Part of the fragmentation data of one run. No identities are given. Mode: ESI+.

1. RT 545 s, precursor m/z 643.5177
Abundant, over 20%:
262.2375,280.2488,500.4792,501.4825,518.4901,519.4928
Less abundant, 5 to 20%:
119.0565,263.2416,281.2515,502.4920,520.4999
Low abundance, up to 5%:
79.0195,81.0364,83.0517,94.0335,95.0539,97.0699,109.0718,111.0867,121.0717,126.0038,133.0737,147.0925,245.2077,256.2478,264.2495,334.2996,335.3040,341.1992,503.4963,521.5060,522.5176,625.5089,626.5076,627.5186,641.4159

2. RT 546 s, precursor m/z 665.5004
Abundant, over 20%:
129.9768,147.9879,540.4700,541.4767,558.4860,559.4868,665.4982
Less abundant, 5 to 20%:
300.2769,500.4908,538.5205,539.5192,542.4811,551.3266,560.4912,622.0232,623.0271,662.4460
Low abundance, up to 5%:
95.0514,137.0655,163.0905,195.0476,203.1601,265.2480,284.8038,285.2030,286.8039,343.2080,376.2130,418.3084,518.4882,663.4657

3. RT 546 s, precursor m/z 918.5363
Abundant, over 20%:
104.0765,305.9686,916.6848,918.5402
Less abundant, 5 to 20%:
184.0513,289.9735,303.9739,306.9702,510.3844,511.3865,579.2577,607.2513,616.3069,625.2223,639.2789,640.2796,643.2383,885.5571
Low abundance, up to 5%:
86.0628,207.9803,284.8030,288.9630,307.9683,492.3802,518.5004,552.2814,617.3005,626.2148,627.2239,644.2480,757.5172,773.5136,818.6021,831.5350,886.5626,916.5441

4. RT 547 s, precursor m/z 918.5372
Abundant, over 20%:
305.9680,916.6808,918.5322
Less abundant, 5 to 20%:
104.0766,184.0513,289.9716,306.9694,307.9724,510.3932,616.3063,617.3049,625.2213,626.2222,639.2484,643.2307,816.5913,885.5625,886.5623,898.6714
Low abundance, up to 5%:
165.0647,288.9611,303.9750,492.3848,511.3950,565.2444,579.2583,627.2250,640.2880,642.2240,649.5107,687.4789,757.5166,759.5195,832.5790,914.7320,916.5192

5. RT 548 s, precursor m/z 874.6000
Abundant, over 20%:
207.9785,667.5984,686.6193,787.5652,818.6060,819.6122,874.5963
Less abundant, 5 to 20%:
120.9378,146.9550,184.0509,359.2855,613.5499,635.5443,668.6057,669.6068,685.6100,687.6234,689.5814,759.5303,760.5389,788.5740,872.6208
Low abundance, up to 5%:
86.0639,169.1737,189.9656,198.1306,209.9821,317.2426,433.3297,595.2523,636.5399,665.5855,687.5782,688.5934,690.6050,871.5678

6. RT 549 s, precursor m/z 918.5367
Abundant, over 20%:
305.9684,916.6815,918.5353
Less abundant, 5 to 20%:
86.0632,104.0767,184.0519,289.9696,303.9739,306.9689,510.3905,579.2648,616.3011,625.2193,626.2276,639.2743,687.4778,757.5182,885.5565,916.5344
Low abundance, up to 5%:
146.9572,257.9436,511.3920,518.4927,532.3642,580.2572,607.2701,617.3143,627.2159,639.2451,643.2339,717.5807,758.5284,816.5957,841.4478,886.5679,903.5233

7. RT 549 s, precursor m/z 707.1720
Abundant, over 20%:
707.1708
Low abundance, up to 5%:
129.0338,149.0181,184.0529,184.8708,224.0504,251.0857,280.2554,284.9942,297.1035,299.0512,301.0526,310.2997,319.2404,342.0146,355.0595,356.0611,357.0623,358.2083,359.0177,360.0204,361.0172,361.2691,373.0844,375.1619,384.3660,431.0800,447.1299,569.3648,607.4099,704.1529,704.4473,704.5937,705.4252,705.4698,705.5894

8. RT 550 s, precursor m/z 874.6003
Abundant, over 20%:
207.9793,667.6041,668.6070,818.6080,874.5942
Less abundant, 5 to 20%:
184.0520,359.2899,613.5531,635.5339,685.6091,686.6125,689.5921,707.1684,759.5319,760.5362,787.5604,819.6155,872.5925
Low abundance, up to 5%:
86.0667,95.0534,120.9404,146.9551,208.9827,429.2688,614.5582,666.5919,669.6236,687.6206,693.5743,745.5824,761.5411,785.5527,788.5717,820.6005,871.6309,871.7418

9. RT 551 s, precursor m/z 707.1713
Abundant, over 20%:
707.1683
Less abundant, 5 to 20%:
121.0327,178.0726,355.0576,356.0602,357.0555,360.0287,705.4796
Low abundance, up to 5%:
73.0143,80.9145,90.9456,121.0722,133.0760,193.0632,200.9339,226.9318,243.1936,266.9855,267.1091,283.0396,307.1401,317.1586,346.7775,359.0153,361.2599,429.0814,495.2580,551.3167,552.3242,645.1454,663.4547,704.5598,704.6039,705.4327

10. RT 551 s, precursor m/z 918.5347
Abundant, over 20%:
305.9681,625.2216,916.6844,918.5385
Less abundant, 5 to 20%:
104.0762,184.0511,289.9725,303.9726,306.9683,307.9764,510.3884,616.3031,617.3040,639.2861,640.2753,643.2308,885.5551,886.5751,916.5458
Low abundance, up to 5%:
102.0603,146.9555,207.9801,288.9573,492.3813,511.3936,553.2691,579.2586,580.2731,607.2659,626.2233,627.2153,633.5347,645.2345,757.5214,828.5579,898.6690

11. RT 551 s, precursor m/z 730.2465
Abundant, over 20%:
184.0526,321.3035,325.2650,339.2746
Less abundant, 5 to 20%:
83.0517,109.0707,121.0735,149.1059,151.0492,185.0565,196.0570,226.9326,229.1799,322.3081,353.3019,381.1852,381.3400,383.3581,384.3599,392.2831,406.3086,453.2653,576.5420,590.5568,591.5897,592.5721,602.5841,603.5342,669.6213,727.4732,727.5365,727.5751,727.9835,728.4719,728.5538,728.6022

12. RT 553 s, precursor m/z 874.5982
Abundant, over 20%:
207.9793,759.5343,874.5987
Less abundant, 5 to 20%:
85.0704,120.9371,184.0514,208.9818,635.5393,665.5900,667.6059,668.6093,685.6069,686.6230,689.5925,760.5366,785.5436,787.5609,818.6109,819.6121,872.5930
Low abundance, up to 5%:
113.1011,128.1139,146.9565,359.2867,429.2735,446.3194,666.5876,669.6066,687.6286,690.5938,693.5923,745.5765,788.5701,820.6143,871.6890,871.7531

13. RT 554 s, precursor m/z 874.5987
Abundant, over 20%:
207.9789,667.6037,818.6076,874.6003
Less abundant, 5 to 20%:
85.0677,120.9380,128.1157,184.0487,359.2788,666.5941,668.6124,685.6149,686.6163,687.6232,689.5773,759.5366,760.5349,787.5632,788.5607,819.6135,871.6390,872.5872,872.6534
Low abundance, up to 5%:
146.9564,161.1095,169.1705,189.9682,197.2058,417.3262,595.2658,613.5601,665.5840,669.6176,690.6089,820.6132,872.7316

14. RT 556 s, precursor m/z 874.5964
Abundant, over 20%:
207.9785,874.6005
Less abundant, 5 to 20%:
184.0524,208.9841,635.5403,667.6109,668.6050,685.6112,686.6205,687.6190,759.5288,760.5424,787.5610,788.5638,818.6063,819.6205,872.5909
Low abundance, up to 5%:
71.0496,85.0671,127.1190,141.1341,146.9561,169.1753,359.2894,687.5760,688.5729,689.5786,690.5822,707.6094,738.5462,745.5847,786.5435,820.6148,871.5719,871.6682,872.7639

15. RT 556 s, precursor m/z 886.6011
Abundant, over 20%:
184.0533,701.6119,759.5334,760.5418,818.6066,819.6094,820.6102
Less abundant, 5 to 20%:
86.0627,104.0761,111.0871,113.1058,146.9555,207.9826,321.3035,322.3075,360.2899,375.2801,413.2935,482.3584,483.3625,492.3833,510.3890,544.3148,613.5524,629.5494,635.5477,636.5475,665.5933,683.5993,702.6027,761.5413,824.5353,870.6390,883.7093,884.5914,884.7042

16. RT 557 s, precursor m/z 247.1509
Abundant, over 20%:
124.0586
Less abundant, 5 to 20%:
83.0284,107.0299,125.0615,148.0607,165.0908
Low abundance, up to 5%:
145.0461,163.0515

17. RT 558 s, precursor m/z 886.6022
Abundant, over 20%:
184.0533,701.6108,759.5331,760.5344,818.6074,819.6095,884.7014
Less abundant, 5 to 20%:
86.0644,104.0770,146.9567,207.9765,321.3047,322.3111,375.2783,482.3572,510.3883,513.2966,537.5128,613.5549,614.5612,635.5352,636.5363,637.5523,683.6041,699.5388,699.5951,702.6169,761.5641,820.6146,821.6337,870.6342,872.5847,883.6852
Low abundance, up to 5%:
179.1182,379.2468,703.5536

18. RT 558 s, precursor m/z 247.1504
Abundant, over 20%:
124.0590,148.0647
Less abundant, 5 to 20%:
107.0288,117.9321,125.0640,165.0929
Low abundance, up to 5%:
135.9430,152.9568

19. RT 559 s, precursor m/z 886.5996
Abundant, over 20%:
184.0531,635.5331,759.5317,760.5318,818.6056,819.6133,884.6971
Less abundant, 5 to 20%:
99.0852,100.0876,104.0756,113.1019,146.9565,207.9784,306.9686,309.3002,321.3025,322.3034,352.3104,482.3604,492.3745,510.3871,511.3891,514.2969,613.5518,636.5418,683.5950,701.6118,702.6114,761.5433,820.6059,824.5123,871.6378,872.5824,883.5856,883.6936,884.6260

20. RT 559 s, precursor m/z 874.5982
Abundant, over 20%:
207.9782,667.6014,686.6206,818.6047,874.5949
Less abundant, 5 to 20%:
109.9912,120.9375,184.0535,613.5619,665.5903,668.6060,685.6100,687.6174,689.5921,745.5798,759.5328,760.5439,787.5633,788.5703,819.6069,872.5807
Low abundance, up to 5%:
85.0671,141.1393,145.0806,146.9592,155.1584,179.1226,208.9794,262.0361,635.5507,666.5856,690.5859,707.6186,871.5720,871.6454,872.7585

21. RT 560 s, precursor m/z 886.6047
Abundant, over 20%:
104.0764,184.0495,759.5339,760.5381,818.6046,819.6130
Less abundant, 5 to 20%:
85.0674,86.0628,146.9581,207.9789,321.3032,426.2947,482.3641,483.3651,492.3829,510.3887,511.3897,513.2914,514.2961,613.5553,614.5558,635.5424,636.5438,683.5907,701.6130,702.6059,761.5312,762.5444,820.6189,824.5273,882.7115,883.5878,883.6968,884.7050
Low abundance, up to 5%:
433.3213,868.6030

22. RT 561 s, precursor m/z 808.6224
Abundant, over 20%:
184.0521,196.0528,415.3162,416.3201,667.6013
Less abundant, 5 to 20%:
98.0644,105.0378,121.0716,175.1248,294.3066,307.2890,369.3481,392.2861,393.2914,417.3245,613.5545,665.5833,668.6088,805.6922,806.6372,806.7079
Low abundance, up to 5%:
81.0368,86.0626,91.0238,93.0368,95.0530,119.0580,145.0773,169.0775,226.9334,243.1969,384.3148,385.3290,399.3236,666.5927,759.5323

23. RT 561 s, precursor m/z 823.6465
Abundant, over 20%:
184.0518
Less abundant, 5 to 20%:
185.0551,760.5344,761.5394,820.6174
Low abundance, up to 5%:
86.0638,124.9714,128.1154,146.9570,147.0905,159.0909,271.1130,321.3026,342.3361,361.2690,383.3574,384.3655,492.3786,566.5611,614.5560,615.5654,624.5817,636.5409,637.5466,639.5621,641.5782,759.5435,762.5461,763.5195,764.5084,819.6068,820.7039,821.6212,821.6916,823.6407

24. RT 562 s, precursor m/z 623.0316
Abundant, over 20%:
477.9848,540.0037,558.0150,623.0312
Less abundant, 5 to 20%:
289.9306,331.9431,351.9506,393.9628,413.9706,415.9672,455.9825,457.9761,475.9887,541.0065
Low abundance, up to 5%:
125.9638,269.9218,290.9144,329.9463,333.9370,353.9448,373.9552

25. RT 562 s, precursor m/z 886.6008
Abundant, over 20%:
104.0764,759.5372,760.5374,818.6085,819.6140,820.6194
Less abundant, 5 to 20%:
86.0632,146.9562,169.1724,183.1875,184.0505,305.9663,321.3082,322.3063,359.2890,375.2787,492.3794,510.3909,513.2906,514.3052,609.2645,613.5586,635.5350,636.5404,683.5955,685.6111,701.6037,702.6137,759.4661,761.5421,799.5923,868.6873,870.6444,883.5780,883.6462,884.7169

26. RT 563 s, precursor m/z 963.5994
Abundant, over 20%:
184.0517,283.0053,963.6020
Less abundant, 5 to 20%:
284.0091,681.5734,682.5884,703.5660,759.5330,760.5364,794.6093,796.6300,818.6034,819.6175
Low abundance, up to 5%:
184.8678,185.0561,203.0309,277.1600,285.0102,305.9648,341.2980,507.6504,627.5308,636.5615,683.6002,704.5716,705.5609,735.5340,761.5431,820.6154,901.5883,918.5381,960.6300,960.6929,960.8394,961.5905,961.6730

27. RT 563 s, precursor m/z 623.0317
Abundant, over 20%:
477.9841,540.0036,558.0153,623.0316
Less abundant, 5 to 20%:
289.9285,331.9431,351.9493,393.9620,413.9709,415.9655,455.9828,475.9891,541.0062
Low abundance, up to 5%:
457.9756,478.9869

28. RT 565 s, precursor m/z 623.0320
Abundant, over 20%:
477.9850,540.0044,558.0153,623.0317
Less abundant, 5 to 20%:
289.9304,331.9425,351.9504,393.9626,413.9710,415.9657,455.9831,475.9903,541.0065
Low abundance, up to 5%:
125.9636,269.9233,290.9160,333.9400,353.9459,373.9572,395.9594,457.9781,559.0153

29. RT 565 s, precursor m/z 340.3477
Abundant, over 20%:
340.3471
Less abundant, 5 to 20%:
116.0791
Low abundance, up to 5%:
121.0710,123.0886,128.0811,135.0878,143.0591,338.1427

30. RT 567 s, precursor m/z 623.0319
Abundant, over 20%:
477.9846,540.0042,558.0147,623.0319
Less abundant, 5 to 20%:
289.9308,331.9443,351.9505,393.9626,413.9714,415.9672,455.9816,457.9789,475.9887,541.0050
Low abundance, up to 5%:
269.9219,287.9344,290.9149,329.9451,333.9394,353.9467,373.9550,478.9825

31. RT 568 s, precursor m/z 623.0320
Abundant, over 20%:
475.9889,477.9849,540.0035,558.0152,623.0321
Less abundant, 5 to 20%:
289.9297,331.9418,351.9498,393.9643,413.9698,415.9667,455.9835,541.0063
Low abundance, up to 5%:
269.9235,291.9261,333.9392,353.9476,373.9570,395.9599,457.9782,478.9863,559.0212

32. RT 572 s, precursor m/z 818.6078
Abundant, over 20%:
146.9566,184.0522,635.5376,759.5331,760.5384,818.6086
Less abundant, 5 to 20%:
86.0624,613.5562,614.5585,636.5425,761.5422
Low abundance, up to 5%:
71.0507,85.0693,95.0542,99.0869,128.1139,224.1841,341.1955,361.2606,429.2694,615.5625,637.5380,651.5300,762.5500,815.6700,816.6109

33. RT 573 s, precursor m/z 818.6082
Abundant, over 20%:
146.9566,184.0518,635.5377,759.5327,760.5363,818.6079
Less abundant, 5 to 20%:
86.0633,613.5547,614.5562,636.5411,761.5380
Low abundance, up to 5%:
71.0509,85.0676,99.0873,104.0774,113.1023,127.1213,128.1152,141.1407,147.9610,155.1535,161.1043,164.9692,185.0555,224.1876,383.3600,429.2663,615.5695,637.5464,757.5074,762.5687,763.5216,815.5456,816.6059

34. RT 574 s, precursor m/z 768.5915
Abundant, over 20%:
184.0522
Less abundant, 5 to 20%:
146.9565,185.0536,709.5175,710.5218,768.5919
Low abundance, up to 5%:
86.0631,87.0656,120.9368,121.0730,124.9729,284.8002,321.3061,561.5280,563.5217,564.5336,583.5038,585.5298,586.5166,625.5134,707.5037,708.5011,711.5317,765.6156,766.5733

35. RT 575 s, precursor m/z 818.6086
Abundant, over 20%:
146.9563,184.0521,635.5387,759.5331,760.5349,818.6070
Less abundant, 5 to 20%:
86.0639,613.5546,614.5600,636.5385,761.5367
Low abundance, up to 5%:
85.0669,128.1163,141.1398,161.1078,185.0573,210.1663,284.8041,361.2664,383.3574,615.5620,637.5456,762.5500,763.5150,815.6365,816.5933,816.6855

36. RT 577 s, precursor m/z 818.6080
Abundant, over 20%:
146.9566,184.0522,635.5371,759.5329,760.5372,818.6091
Less abundant, 5 to 20%:
613.5558,614.5578,636.5408,761.5398
Low abundance, up to 5%:
71.0490,85.0683,86.0642,99.0863,109.0699,111.0875,113.1035,127.1221,128.1202,135.0877,155.1556,164.9700,185.0549,203.1579,224.1781,383.3578,429.2658,492.3755,615.5721,637.5402,762.5413,815.6085,816.6670

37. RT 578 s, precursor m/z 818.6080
Abundant, over 20%:
146.9567,184.0516,635.5391,759.5330,760.5385,818.6076
Less abundant, 5 to 20%:
86.0630,613.5543,614.5550,636.5410,761.5437
Low abundance, up to 5%:
71.0504,85.0677,95.0533,99.0846,124.9733,128.1173,135.0882,147.0898,147.9586,161.1081,203.1618,224.1814,361.2683,379.2714,383.3612,429.2687,615.5579,622.5662,635.4764,637.5431,757.5180,762.5485,763.5084,815.6791,816.6150

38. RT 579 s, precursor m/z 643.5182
Abundant, over 20%:
262.2369,264.2531,280.2513,500.4772,501.4814,502.4973,518.4911,519.4941,520.5037,521.5117
Less abundant, 5 to 20%:
81.0361,135.0894,263.2425,281.2472,284.8007,297.1717,339.1847,503.4978,625.5082,627.5187,640.4359,641.4240,641.4634,643.5217
Low abundance, up to 5%:
109.0705,119.0598,226.9403,237.0916,245.2113,256.2485,325.2016,335.3060,343.2102,357.1913,359.2151,522.5255

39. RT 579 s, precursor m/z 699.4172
Abundant, over 20%:
699.4164
Less abundant, 5 to 20%:
495.2597
Low abundance, up to 5%:
121.0731,147.0920,149.1062,167.0807,179.1197,184.8663,226.9345,278.0531,284.8002,311.2565,341.1929,356.0610,384.3298,496.2592,497.2767,513.2710,628.5440,630.4639,697.3968,697.4610,697.5345

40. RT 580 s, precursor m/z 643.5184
Abundant, over 20%:
262.2394,264.2532,280.2495,500.4805,501.4792,502.4954,503.4952,518.4918,519.4944,520.5063
Less abundant, 5 to 20%:
91.0230,119.0574,121.0725,147.0955,256.2506,263.2449,281.2533,341.2029,359.2090,521.5084,625.4972,627.5333,628.5168,641.4214,643.5240
Low abundance, up to 5%:
107.0550,133.0747,184.8650,257.1748,282.2647,325.2032,327.1769,334.2998,335.2976,522.5156,546.4484

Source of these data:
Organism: Sarcophyton glaucum
Instrument: maXis
Preparation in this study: Dried coral extracted with dichloromethane-methanol (1:1); reverse-phase C18 LC, ESI positive mode on a Bruker maXis QTOF.
Sample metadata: material: soft coral, dried; method: C18 reverse phase, ESI positive, maXis; setting: marine, 5-30 m depth; extract: dichloromethane-methanol (1:1)
Study: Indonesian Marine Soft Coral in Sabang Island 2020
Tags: Diterpenoid, Cembrane, Sabang Island
Repository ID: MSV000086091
